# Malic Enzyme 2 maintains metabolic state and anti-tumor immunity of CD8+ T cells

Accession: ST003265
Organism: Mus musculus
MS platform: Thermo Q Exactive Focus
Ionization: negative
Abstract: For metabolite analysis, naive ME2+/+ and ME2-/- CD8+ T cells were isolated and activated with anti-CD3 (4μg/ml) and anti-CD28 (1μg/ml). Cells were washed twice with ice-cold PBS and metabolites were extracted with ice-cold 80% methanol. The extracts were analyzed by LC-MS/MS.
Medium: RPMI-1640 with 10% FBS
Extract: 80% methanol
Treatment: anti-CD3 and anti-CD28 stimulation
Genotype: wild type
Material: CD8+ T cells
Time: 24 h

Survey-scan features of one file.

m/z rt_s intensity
839.747 419 2.3e5
902.764 419 2.0e5
622.000 420 2.7e5
876.672 420 1.4e5
534.992 420 1.4e5
106.041 421 1.0e6
426.323 421 3.7e5
541.497 421 1.7e5
430.317 421 1.4e5
480.658 422 3.8e5
781.676 422 2.9e5
464.322 422 2.5e5
783.506 422 1.7e5
698.316 422 1.4e5
329.483 423 1.3e6
435.490 423 4.5e5
729.338 423 3.2e5
589.993 423 2.2e5
893.508 423 2.0e5
917.513 423 1.7e5
458.996 423 1.6e5
879.005 423 1.6e5
392.319 423 1.4e5
498.326 424 8.4e5
552.661 424 5.6e5
443.325 424 1.5e5
437.487 425 4.1e5
840.671 425 3.3e5
696.984 425 2.3e5
837.676 425 2.2e5
499.312 425 1.5e5
499.990 425 1.4e5
517.991 425 6.9e5
786.004 425 2.6e5
597.496 425 2.3e5
499.978 425 1.8e5
978.019 425 1.3e5
697.331 426 5.1e5
787.668 426 2.3e5
703.502 426 1.3e5
782.342 427 4.4e5
835.012 427 4.0e5
850.759 427 2.6e5
675.669 427 2.3e5
380.490 427 2.0e5
694.337 427 1.6e5
594.500 427 1.4e5
925.016 427 1.4e5
877.009 427 1.4e5
436.489 428 4.8e5
604.998 428 3.1e5
781.010 428 2.6e5
804.669 428 1.5e5
766.671 429 5.6e5
428.986 429 4.3e5
679.663 429 1.6e5
839.659 429 1.4e5
783.007 430 6.9e5
382.487 430 6.0e5
839.749 430 2.6e5
903.263 430 2.1e5
733.333 430 1.8e5
358.981 431 4.8e5
499.324 431 1.6e5
902.265 432 1.7e5
694.003 433 8.7e5
890.512 433 4.3e5
551.329 433 4.0e5
659.999 433 2.9e5
514.662 433 2.2e5
749.003 434 3.3e5
550.664 434 3.2e5
466.984 434 3.0e5
864.010 434 2.0e5
639.668 434 1.7e5
704.501 434 1.6e5
785.005 435 7.6e5
517.325 435 4.4e5
481.990 435 2.9e5
890.261 435 1.6e5
835.679 435 1.3e5
694.668 436 9.3e5
801.341 436 3.6e5
802.007 436 3.6e5
588.662 436 3.0e5
842.002 436 2.0e5
304.978 436 1.5e5
840.326 436 1.5e5
730.004 436 4.9e5
839.248 436 3.0e5
302.982 436 2.7e5
678.332 436 2.6e5
850.260 436 2.4e5
876.007 436 2.2e5
865.508 436 1.7e5
571.993 436 1.6e5
639.002 436 1.3e5
332.479 437 3.2e5
514.995 437 2.8e5
122.976 437 2.2e5
